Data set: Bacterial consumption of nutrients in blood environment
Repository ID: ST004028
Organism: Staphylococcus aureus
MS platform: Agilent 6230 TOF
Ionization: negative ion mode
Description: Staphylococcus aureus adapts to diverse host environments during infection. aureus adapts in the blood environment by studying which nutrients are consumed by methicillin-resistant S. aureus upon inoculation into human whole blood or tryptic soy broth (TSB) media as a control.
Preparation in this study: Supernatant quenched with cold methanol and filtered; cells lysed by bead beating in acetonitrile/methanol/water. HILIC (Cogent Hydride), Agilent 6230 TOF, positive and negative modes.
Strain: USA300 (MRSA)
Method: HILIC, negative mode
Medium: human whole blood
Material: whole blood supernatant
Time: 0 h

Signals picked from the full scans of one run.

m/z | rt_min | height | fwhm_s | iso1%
322.925 | 18.56 | 6.8e3 | 7 | -
456.860 | 18.56 | 6.5e3 | 8 | -
252.937 | 18.56 | 6.4e3 | 11 | -
424.891 | 18.56 | 6.2e3 | 37 | -
444.889 | 18.58 | 7.8e3 | 17 | -
544.836 | 18.58 | 7.1e3 | 48 | -
205.958 | 18.58 | 6.5e3 | 10 | -
236.947 | 18.61 | 6.8e3 | 40 | -
484.867 | 18.63 | 6.6e3 | 41 | -
290.934 | 18.65 | 9.6e3 | 8 | -
532.833 | 18.65 | 7.6e3 | 33 | -
460.864 | 18.65 | 6.8e3 | 6 | -
443.898 | 18.65 | 6.8e3 | 76 | -
206.959 | 18.66 | 6.7e3 | 42 | -
186.972 | 18.70 | 9.7e3 | 214 | -
281.943 | 18.70 | 8.5e3 | 8 | -
175.964 | 18.70 | 7.8e3 | 11 | -
398.903 | 18.70 | 7.7e3 | 138 | -
466.869 | 18.70 | 7.5e3 | 35 | -
486.861 | 18.70 | 6.3e3 | 13 | -
284.952 | 18.70 | 6.1e3 | 13 | -
362.928 | 18.71 | 9.3e3 | 8 | -
234.914 | 18.71 | 8.6e3 | 11 | -
312.907 | 18.75 | 8.7e3 | 39 | -
452.860 | 18.75 | 6.3e3 | 53 | -
530.829 | 18.75 | 6.1e3 | 21 | -
460.872 | 18.76 | 6.9e3 | 5 | -
360.880 | 18.76 | 6.4e3 | 6 | -
290.938 | 18.78 | 8.4e3 | 8 | -
482.863 | 18.78 | 6.9e3 | 15 | -
470.866 | 18.78 | 6.3e3 | 45 | -
175.967 | 18.80 | 7.0e3 | 10 | -
205.960 | 18.81 | 7.6e3 | 126 | -
111.858 | 18.83 | 1.3e4 | 9 | -
550.858 | 18.83 | 7.4e3 | 40 | -
211.951 | 18.83 | 6.7e3 | 11 | -
490.867 | 18.83 | 6.4e3 | 19 | -
148.952 | 18.85 | 1.1e4 | 20 | -
262.929 | 18.86 | 8.7e3 | 42 | -
454.861 | 18.90 | 6.8e3 | 16 | -
252.935 | 18.90 | 6.8e3 | 11 | -
250.963 | 18.91 | 1.2e4 | 405 | -
474.871 | 18.91 | 6.2e3 | 26 | -
362.934 | 18.93 | 7.9e3 | 5 | -
502.845 | 18.96 | 6.9e3 | 12 | -
352.910 | 18.96 | 6.1e3 | 14 | -
212.956 | 18.98 | 1.2e4 | 21 | -
424.889 | 18.98 | 6.3e3 | 14 | -
209.956 | 19.00 | 1.7e4 | 31 | -
234.917 | 19.00 | 9.5e3 | 46 | -
454.852 | 19.00 | 6.5e3 | 10 | -
498.838 | 19.00 | 6.4e3 | 31 | -
128.973 | 19.01 | 1.3e4 | 8 | -
354.921 | 19.01 | 7.8e3 | 12 | -
252.939 | 19.01 | 7.6e3 | 13 | -
190.932 | 19.01 | 7.1e3 | 30 | -
462.852 | 19.01 | 6.4e3 | 41 | -
392.900 | 19.05 | 1.1e4 | 11 | -
566.851 | 19.05 | 7.2e3 | 94 | -
276.922 | 19.05 | 6.6e3 | 71 | -
464.846 | 19.06 | 7.1e3 | 241 | -
524.832 | 19.06 | 6.7e3 | 65 | -
656.880 | 19.08 | 9.3e3 | 179 | -
278.923 | 19.10 | 1.3e4 | 9 | -
450.856 | 19.11 | 6.2e3 | 126 | -
360.889 | 19.13 | 6.6e3 | 14 | -
444.885 | 19.15 | 7.7e3 | 56 | -
351.928 | 19.15 | 7.6e3 | 92 | -
196.952 | 19.16 | 1.1e4 | 34 | -
506.865 | 19.16 | 8.0e3 | 36 | -
436.875 | 19.16 | 7.4e3 | 94 | -
532.835 | 19.16 | 6.6e3 | 23 | -
137.007 | 19.20 | 8.5e3 | 269 | -
482.865 | 19.20 | 6.7e3 | 8 | -
484.870 | 19.20 | 6.5e3 | 13 | -
454.857 | 19.20 | 6.5e3 | 10 | -
452.862 | 19.20 | 6.2e3 | 10 | -
90.134 | 19.21 | 1.6e4 | 8 | -
212.957 | 19.21 | 1.2e4 | 10 | -
360.879 | 19.21 | 6.5e3 | 8 | -
362.932 | 19.23 | 8.7e3 | 39 | -
289.938 | 19.23 | 8.3e3 | 15 | -
1035.796 | 19.23 | 7.1e3 | 12 | -
258.920 | 19.25 | 8.2e3 | 66 | -
522.828 | 19.28 | 8.2e3 | 13 | -
374.906 | 19.28 | 7.3e3 | 218 | -
452.855 | 19.28 | 7.0e3 | 23 | 49
424.897 | 19.28 | 6.2e3 | 12 | -
358.987 | 19.31 | 7.3e3 | 248 | -
505.879 | 19.31 | 6.3e3 | 26 | -
150.946 | 19.33 | 6.2e3 | 138 | -
362.881 | 19.35 | 1.4e4 | 46 | -
294.892 | 19.35 | 7.7e3 | 13 | -
190.932 | 19.35 | 6.5e3 | 7 | -
175.964 | 19.36 | 8.2e3 | 35 | -
294.948 | 19.36 | 7.5e3 | 8 | -
532.829 | 19.36 | 6.3e3 | 12 | -
290.939 | 19.38 | 9.6e3 | 5 | -
486.868 | 19.38 | 7.9e3 | 67 | -
544.834 | 19.38 | 7.3e3 | 28 | -
